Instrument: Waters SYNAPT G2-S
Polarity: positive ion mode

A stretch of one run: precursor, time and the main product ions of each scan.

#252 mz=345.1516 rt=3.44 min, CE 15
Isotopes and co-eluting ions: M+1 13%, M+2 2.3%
strong (>30%): 345.1518
weak (<5%): 107.0891 123.1580 132.9071 133.9143 168.0481 168.0714 179.9383 180.8379 183.0977 184.1159 185.0934 187.0455 191.7835 192.2316 198.0132 203.9749 210.8998 228.7682 229.1477 234.2102 245.1071 248.0080 249.2308 272.0659 287.0124 310.3799 310.9823 312.3723 317.1224 318.6589 323.6743 332.9522 341.2943 342.8503 343.2241

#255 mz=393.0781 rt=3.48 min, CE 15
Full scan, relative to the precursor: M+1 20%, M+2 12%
strong (>30%): 107.0871 114.9466 120.0804 129.0685 132.0919 145.0973 149.0240 161.0066 171.0791 173.0601 184.0957 191.9711 192.0687 200.0699 201.0566 210.0739 218.0499 219.0663 221.0779 223.0957 229.1351 240.0501 240.9344 241.0630 248.8252 291.9625 297.1191 306.9144 330.0290 365.0974
medium (5-30%): 121.1021 150.0270 184.1105 189.1079 240.9884 260.0879

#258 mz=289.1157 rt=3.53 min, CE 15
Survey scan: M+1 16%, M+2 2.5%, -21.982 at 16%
strong (>30%): 115.0545 143.0487 203.0709
medium (5-30%): 105.0735 110.9780 116.0579 116.0621 119.0516 120.0897 131.0506 131.1504 132.0805 133.9828 135.0777 136.0766 137.0615 143.0432 143.1582 144.0587 158.0918 160.0531 163.0204 166.0900 169.0696 171.0437 172.0560 175.0736 177.9676 187.0074 188.0441 188.1176 201.1049 204.0762 220.0303 251.1666 289.1145

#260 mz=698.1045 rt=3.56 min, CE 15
strong (>30%): 107.9643 136.9999 144.0501 148.0788 195.0354 223.1429 224.9882 227.1171 237.0451 245.1160 255.0246 269.1342 294.0716 297.1240 316.9755 321.1344 345.0066 364.0778 366.2903 380.2107 382.1414 386.1465 400.1039 413.1260 416.1253 457.0039 462.5102 522.0525 523.2092 534.7512 631.4642 641.2584 649.1857 650.6470 694.0569 696.3810

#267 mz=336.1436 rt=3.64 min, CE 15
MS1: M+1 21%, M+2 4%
strong (>30%): 125.0231 175.0386
medium (5-30%): 103.0568 109.9754 123.1391 125.0985 126.0290 128.0017 133.0674 140.1515 142.0750 145.0405 148.0519 152.8667 161.0591 166.0087 168.0962 169.1348 193.0448 193.0500 193.1249 206.0918 209.0439 215.7907 230.0793 232.8399 235.0576 238.2811 241.0977 282.7527 286.1949 286.7021 299.2344 316.9342 317.8020 323.3248

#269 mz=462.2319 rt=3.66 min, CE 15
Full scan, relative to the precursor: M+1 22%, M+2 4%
strong (>30%): 462.2318
medium (5-30%): 141.0183 144.0153 144.9577 227.1309 267.1142 286.2029 301.1218 307.0979 309.1293 320.1333 372.1681 407.1183 421.2217 444.2171
weak (<5%): 154.9714 162.1093 170.1169 172.9870 183.9654 190.0469 195.0233 227.1204 244.1086 256.9525 274.1266 279.0685 289.1080 289.1274 289.1378 301.1117 307.1495 340.1000 346.3799 347.1247 376.1454

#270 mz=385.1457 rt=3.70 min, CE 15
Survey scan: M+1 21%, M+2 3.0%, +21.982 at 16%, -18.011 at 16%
strong (>30%): 105.0333 105.0728 120.0811 126.9498 128.0610 144.0529 144.0806 150.0941 155.0476 161.1052 164.1106 175.1459 177.1637 179.1060 199.0766 207.0269 209.0818 210.0531 226.0315 226.0656 227.0776 229.0842 230.0845 253.1421 255.0086 257.0648 260.9885 272.1341 277.1381 301.0511 307.1494 331.1254 340.1402 369.1381 379.1098 385.1473

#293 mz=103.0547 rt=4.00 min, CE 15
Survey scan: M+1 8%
strong (>30%): 103.0543
medium (5-30%): 102.0437 102.0489

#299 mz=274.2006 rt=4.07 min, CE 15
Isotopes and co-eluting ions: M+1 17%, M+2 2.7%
strong (>30%): 101.0403 103.0540 115.0565 123.0439 132.9055 133.9120 134.0948 144.0994 147.9046 149.0608 149.0757 149.9041 149.9091 151.9257 153.0199 155.0176 163.0456 176.9631 176.9950 177.0530 177.0590 185.9272 187.0873 189.1035 204.0966 212.1095 231.0626 235.1444 244.1183 274.2018
medium (5-30%): 129.0688 131.9163 185.1100 200.1185 210.1132 216.8981

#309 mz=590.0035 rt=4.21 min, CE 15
strong (>30%): 159.1148 183.1528 212.0518 259.1382 264.0021 415.2122 420.7257 487.2193 551.2858 562.3461 571.1247
medium (5-30%): 134.0610 155.9240 159.1101 183.9264 194.0448 220.0247 221.0526 232.1417 237.1729 250.2643 257.1167 275.0608 305.8604 312.1288 319.2401 333.6989 338.1443 344.7508 381.9421 390.0420 403.8076 409.1723 415.1819 471.9687 495.3674

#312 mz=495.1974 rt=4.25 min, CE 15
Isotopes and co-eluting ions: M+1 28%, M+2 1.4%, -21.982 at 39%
strong (>30%): 495.1970
medium (5-30%): 319.1867
weak (<5%): 116.8806 128.9968 170.1198 205.0033 205.9087 227.8220 237.0803 253.1135 276.7874 277.1424 285.7981 302.1390 313.3654 319.1125 326.9329 350.3163 373.0324 383.3518 386.7274 391.7203 405.7408 420.3388 426.3862 445.3181 449.4868 453.9808 459.4610 463.1292 464.7283 465.9940 470.3429 478.8618 485.2032 490.2142

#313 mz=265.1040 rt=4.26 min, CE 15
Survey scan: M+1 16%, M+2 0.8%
strong (>30%): 165.0237 209.0491 227.0594
medium (5-30%): 105.0018 115.0556 119.0178 122.0037 133.9098 135.0143 142.9718 145.0362 147.0413 151.0093 151.9230 153.0190 154.0206 154.0776 163.0451 168.1507 168.9443 173.0312 179.0425 179.0870 180.0829 187.1467 189.0233 189.0672 191.0346 191.0419 198.0536 206.8598 218.0819 225.0228 225.0669 247.0961 265.1006

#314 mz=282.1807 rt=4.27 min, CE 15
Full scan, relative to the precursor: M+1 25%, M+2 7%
strong (>30%): 109.9820 110.0698 113.9773 127.9911 155.9865
medium (5-30%): 110.9866 112.9901 118.0640 122.9902 126.0106 126.9854 129.9969 134.0994 137.9960 140.0463 141.9685 141.9731 143.0139 145.0877 147.0816 150.9827 152.9999 153.0220 160.1009 167.9870 169.0024 171.0904 177.0549 179.0144 192.8686 201.0981 205.9971 223.0057 241.0201 243.1194 250.1151

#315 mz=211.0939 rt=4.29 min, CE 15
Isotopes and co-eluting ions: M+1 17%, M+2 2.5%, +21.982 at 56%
strong (>30%): 101.9384 108.0888 109.1015 116.0620 126.9854 127.0589 135.0794 142.0777 148.0767 152.1072 164.1463 166.0447 183.0651 195.1032
medium (5-30%): 128.0561 134.9933 139.9992

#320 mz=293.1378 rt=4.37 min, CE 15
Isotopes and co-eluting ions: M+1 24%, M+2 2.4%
strong (>30%): 111.0444 121.0646 128.0641 129.0686 132.0693 151.1114 154.0620 154.0807 169.0269 169.0894 170.9975 177.0530 182.0562 197.0739 197.0797 204.0201 209.0896 209.8724 211.0970 221.0484 221.0910 233.1113 235.0292 252.0191 255.9988 259.1451 259.9920 262.0900 273.8861 289.1098
medium (5-30%): 112.0475 131.0515 144.1771 163.9547 170.0718 174.0720

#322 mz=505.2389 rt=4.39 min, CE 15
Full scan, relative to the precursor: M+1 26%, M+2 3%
strong (>30%): 505.2382
medium (5-30%): 185.0427 343.1866
weak (<5%): 107.0886 110.0729 145.8405 185.0215 186.0476 187.0488 213.0602 222.0816 243.7597 257.8923 260.1271 286.1612 294.7615 309.8111 313.1853 316.0562 316.0623 331.0808 334.0504 344.1896 344.1983 349.7101 369.0220 370.1238 372.6527 394.7118 407.0828 427.4995 439.3381 456.0182 462.7020 492.8943 498.3665

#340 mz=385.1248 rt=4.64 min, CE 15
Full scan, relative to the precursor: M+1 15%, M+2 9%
strong (>30%): 105.0700 107.0865 109.9784 119.0836 119.0883 121.1046 133.0660 133.1036 135.1185 137.0954 143.0326 149.1338 154.1590 155.9486 156.8900 162.0064 166.0875 175.1157 176.0652 176.8799 190.0916 193.0930 197.1250 206.0993 208.0043 209.1086 221.0693 230.8576 242.0445 246.0501 259.2155 271.0587 275.1521 293.0796 314.0893 341.8291

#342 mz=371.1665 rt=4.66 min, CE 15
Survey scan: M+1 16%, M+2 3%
strong (>30%): 195.1362
medium (5-30%): 110.9796 111.0038 112.8493 128.0665 129.0690 139.0370 146.0360 149.1341 152.0792 162.1371 179.0861 185.1062 188.2349 194.1245 197.0563 197.1185 199.0266 205.2535 207.0569 208.1220 222.8488 253.8819 254.0253 308.1289 308.1865 314.3794 333.1962 338.7793 343.8010 344.0221 344.2373 353.1594 360.0905 368.8651 371.1634

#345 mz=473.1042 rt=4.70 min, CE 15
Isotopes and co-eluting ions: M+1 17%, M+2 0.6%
strong (>30%): 118.9707 120.0824 131.0039 137.0944 146.0306 155.0122 164.0100 168.0888 199.1124 211.0569 222.0634 238.0637 241.1001 244.8522 255.0681 274.9828 275.1228 286.9571 287.1426 295.1935 296.1553 297.1642 298.1633 299.1859 302.1219 326.0287 336.0885 351.1199 352.0530 367.7208 385.1640 393.4257 427.1650 432.8847 440.3099 455.7490

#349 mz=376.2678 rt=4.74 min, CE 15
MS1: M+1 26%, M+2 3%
strong (>30%): 105.0711 124.9641 127.9946 131.0841 133.1036 137.9837 142.0802 147.9955 155.0693 158.0717 162.9853 179.1353 185.9719 187.9918 190.0294 191.0727 198.8744 199.1079 201.0902 203.9305 217.9929 223.0153 252.0228 257.0669 257.0936 291.0809 292.8622 301.1749 302.3024 314.1718 317.1325 317.2116 327.2013 337.9851 355.0115 376.2648

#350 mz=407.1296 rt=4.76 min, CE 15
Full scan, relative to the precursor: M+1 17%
strong (>30%): 107.0837 117.0705 123.9959 129.0700 147.9883 157.8745 158.0693 176.0804 195.0676 196.9539 197.0287 199.0205 215.1024 233.1164 233.1485 233.1537 234.0580 235.1257 242.0813 258.0714 262.9877 264.8049 266.1064 283.0017 297.1106 311.0014 317.2880 324.2090 326.7979 328.0294 330.1896 345.8006 367.9379 375.0841 389.1147 394.8951

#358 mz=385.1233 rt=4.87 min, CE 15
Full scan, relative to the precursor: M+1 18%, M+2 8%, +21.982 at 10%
strong (>30%): 113.1276 113.9830 122.0618 127.0568 149.1316 155.0388 159.0463 168.0948 171.8603 174.1342 176.0977 185.1291 191.1420 194.0858 210.8775 211.0307 215.0875 217.1020 241.9734 243.1011 247.0957 250.0849 279.0919 279.1558 281.0990 293.0868 307.1301 309.0983 311.2018 314.0846 321.2262 322.6754 327.1704 327.2060 337.0226 343.8749

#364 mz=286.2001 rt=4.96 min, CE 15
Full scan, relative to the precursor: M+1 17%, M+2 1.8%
strong (>30%): 105.0373 107.0882 115.0540 117.0697 129.0685 131.0490 131.0853 145.0604 146.0704 149.0089 156.0945 157.0948 184.0717 184.0807 185.1304 198.1335 198.9250 201.9604 209.8730 212.0809 229.8676 231.0490 238.1838 243.1765 245.0711 245.1177 251.8945 263.9652 271.0357
medium (5-30%): 135.9850 138.0515 159.1157 187.0848 200.9962 201.0016 229.1216

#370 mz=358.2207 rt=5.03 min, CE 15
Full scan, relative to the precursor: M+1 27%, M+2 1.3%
strong (>30%): 109.1049 116.9769 117.0696 119.0856 130.0772 141.0159 144.1049 145.0656 151.9190 165.0215 165.1259 168.1021 169.0783 171.0961 193.8409 206.8503 209.0979 210.0911 211.0742 216.0368 218.0530 228.1097 243.9111 250.1498 268.1073 271.0909 282.0906 282.1090 282.1162 283.1083 294.1541 314.1185 318.1096 343.8100 352.8081 358.2184

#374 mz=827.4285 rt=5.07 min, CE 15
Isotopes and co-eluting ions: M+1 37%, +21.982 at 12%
strong (>30%): 141.1031 169.0971 413.2171 528.2487 599.3257 641.3211 641.3345
medium (5-30%): 180.0984 201.1213 269.1849 300.1381 303.1374 318.1163 318.8044 365.0927 369.1637 385.2232 386.1165 415.1644 452.2477 453.1219 476.5515 479.1782 482.2344 515.1295 528.2338 528.2616 529.2530 584.2507 600.3205 606.0901 613.3323 624.3226 642.3301 643.3287 729.1832

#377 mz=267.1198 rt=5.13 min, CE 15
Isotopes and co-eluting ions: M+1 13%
strong (>30%): 197.2025 267.1203
medium (5-30%): 109.0261 109.0592 128.0640 131.0191 132.9034 138.1019 140.9130 148.1831 149.0839 151.0799 154.0646 156.8818 156.8882 160.0212 163.0038 175.0928 175.1496 181.2306 185.0298 199.0976 207.0890 209.7643 221.2740 223.1004 225.0760 225.1620 244.0139 244.2903 253.1239 253.2906 256.8336 259.0644 260.8001 263.7819

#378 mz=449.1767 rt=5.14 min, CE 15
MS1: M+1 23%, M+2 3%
strong (>30%): 276.1595 449.1761
medium (5-30%): 123.0439 138.0908 277.1615

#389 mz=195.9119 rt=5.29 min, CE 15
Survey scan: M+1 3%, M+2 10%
strong (>30%): 120.9535 123.0085 123.0801 129.0685 138.0235 138.0642 138.9558 138.9638 143.0876 151.0380 180.9319 183.0783

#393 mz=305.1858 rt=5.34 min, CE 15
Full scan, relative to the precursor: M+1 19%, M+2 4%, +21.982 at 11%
strong (>30%): 120.0805 138.0911 180.1019
medium (5-30%): 121.0903 122.1001 128.0615 132.0693 143.0510 147.0435 149.0573 154.0170 154.0228 159.0431 162.0892 164.1092 166.0842 167.0947 168.1019 171.0019 178.0627 189.0715 191.1059 195.0671 198.0024 200.1699 201.1164 203.0364 209.8745 210.8753 214.1111 217.0956 217.1703 218.1279 227.8852 245.1612 274.0958

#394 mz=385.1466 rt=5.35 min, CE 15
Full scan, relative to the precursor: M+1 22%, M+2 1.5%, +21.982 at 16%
strong (>30%): 105.0333 106.0701 125.0057 154.0693 160.0525 177.0540 178.0833 190.0665 202.0068 203.1312 205.0658 218.1208 220.0979 225.0829 229.0943 234.8947 235.0777 236.1777 238.9231 239.0717 254.9667 265.8140 268.1039 279.8618 281.8372 285.1603 290.1221 299.3570 309.1271 316.2512 325.1196 332.9073 343.1997 364.9017 366.1711 366.6732

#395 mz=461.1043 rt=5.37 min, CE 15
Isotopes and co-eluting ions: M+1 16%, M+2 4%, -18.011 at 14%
strong (>30%): 285.0735 286.0741
medium (5-30%): 138.0695 180.1039 182.0993 210.0884 241.0714 280.9241 287.0752 461.1037
weak (<5%): 164.0267 201.1659 219.0256 286.1462 287.1228 299.0281 300.1555 367.1919 389.1538

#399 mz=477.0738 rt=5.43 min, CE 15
strong (>30%): 103.0549 122.1011 134.0622 159.1154 162.0925 163.0750 172.0379 183.1183 213.0730 218.1305 224.0455 226.1663 229.1210 230.1548 240.0088 252.8358 253.1925 253.8372 259.0285 283.0604 300.0399 301.0379 302.1315 303.0387 305.1398 310.7689 317.7829 321.3004 343.0041 355.0932 358.1316 368.1480 368.2024 387.1561 419.7982 436.0049

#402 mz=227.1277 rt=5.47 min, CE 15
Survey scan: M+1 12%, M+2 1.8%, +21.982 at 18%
strong (>30%): 101.0446 104.0814 106.0916 108.1004 112.9085 116.0503 123.0804 128.0634 132.9045 134.8999 140.0395 142.0881 147.9832 150.9121 160.0511 166.0989 167.9121 167.9178 171.0680 173.1118 178.0141 180.9382 181.0657 185.0989 198.0996 199.2549 201.9987 204.8435 205.8489 211.0775 224.2623
medium (5-30%): 103.1303 136.0660 149.9067 158.0748 171.9272

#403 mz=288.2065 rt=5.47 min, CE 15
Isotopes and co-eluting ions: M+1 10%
strong (>30%): 144.1033 145.1071 161.1340 288.2091
medium (5-30%): 105.0691 109.1052 122.9742 123.0802 124.9664 125.0966 132.9701 134.9745 135.1184 146.1047 151.1908 158.1133 159.1189 169.0191 177.1156 181.1024 198.0913 201.0906 206.1155 206.9373 209.0641 211.1092 211.1278 215.0676 221.1363 228.1235 228.1300 233.0078 241.0936 242.1194 259.0248 262.9395

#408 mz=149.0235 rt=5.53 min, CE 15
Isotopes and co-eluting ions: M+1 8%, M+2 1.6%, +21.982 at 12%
strong (>30%): 109.0744 116.0577 133.0866 134.0586

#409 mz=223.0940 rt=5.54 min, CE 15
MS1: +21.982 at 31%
strong (>30%): 132.0819 143.8861 151.9264 152.0598 154.0832 155.0824 159.0200 159.0876 176.8969 182.0993 194.0689 212.0444 212.0878
medium (5-30%): 138.9907 178.1266

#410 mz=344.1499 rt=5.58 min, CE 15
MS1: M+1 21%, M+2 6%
strong (>30%): 101.0347 116.0157 121.0349 123.0829 139.0157 139.0333 140.0194 143.0848 158.0757 165.0667 166.0313 184.0404 209.8749 213.0859 216.0279 218.0424 226.0404 227.1793 229.0150 230.1841 233.0546 234.0586 235.1459 236.1576 238.0524 239.1394 240.1880 246.0640 256.0647 291.8910 300.0873 301.0536 303.0966 310.0599 311.2036 321.6630

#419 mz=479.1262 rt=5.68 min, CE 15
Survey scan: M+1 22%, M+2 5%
strong (>30%): 107.0845 121.1055 122.0985 128.0659 137.0945 163.0311 175.0091 175.1492 184.0703 189.0443 201.0206 201.8704 207.8344 213.1627 217.1932 219.1469 246.1201 259.1004 263.1870 267.9960 270.1111 273.0500 285.0786 303.1255 304.1294 314.1118 324.0642 342.1280 359.1250 363.2411 392.4034 404.6794 409.1246 437.1423 458.7188 479.1279

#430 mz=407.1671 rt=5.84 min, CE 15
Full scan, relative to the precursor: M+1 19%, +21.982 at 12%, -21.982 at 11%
strong (>30%): 137.0599 161.0580 166.1216 168.1472 195.0770 233.0277 233.1149 235.1294 277.1386 387.9749
medium (5-30%): 105.0713 109.0649 112.9951 120.0824 123.0488 123.1141 131.0490 133.0993 138.0895 148.0500 155.8678 168.9983 172.0494 175.1145 189.0534 196.1298 200.0431 202.0455 213.0901 216.8798 233.0796 282.3181 316.1385 327.1524 350.1823 379.1927

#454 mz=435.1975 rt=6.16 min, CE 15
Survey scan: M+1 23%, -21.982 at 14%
strong (>30%): 103.0578 105.0694 107.0866 129.0732 130.0790 136.0395 150.0914 165.0875 185.0636 194.9104 199.0251 203.1197 215.0515 217.0357 259.0930 259.1330 260.1487 261.1494 262.1200 262.1799 263.1286 278.1183 298.0865 312.3673 314.0386 344.0901 359.1127 359.1247 419.1297 435.1945
medium (5-30%): 159.1195 231.1036 287.1900 327.0515 347.2790 419.2426
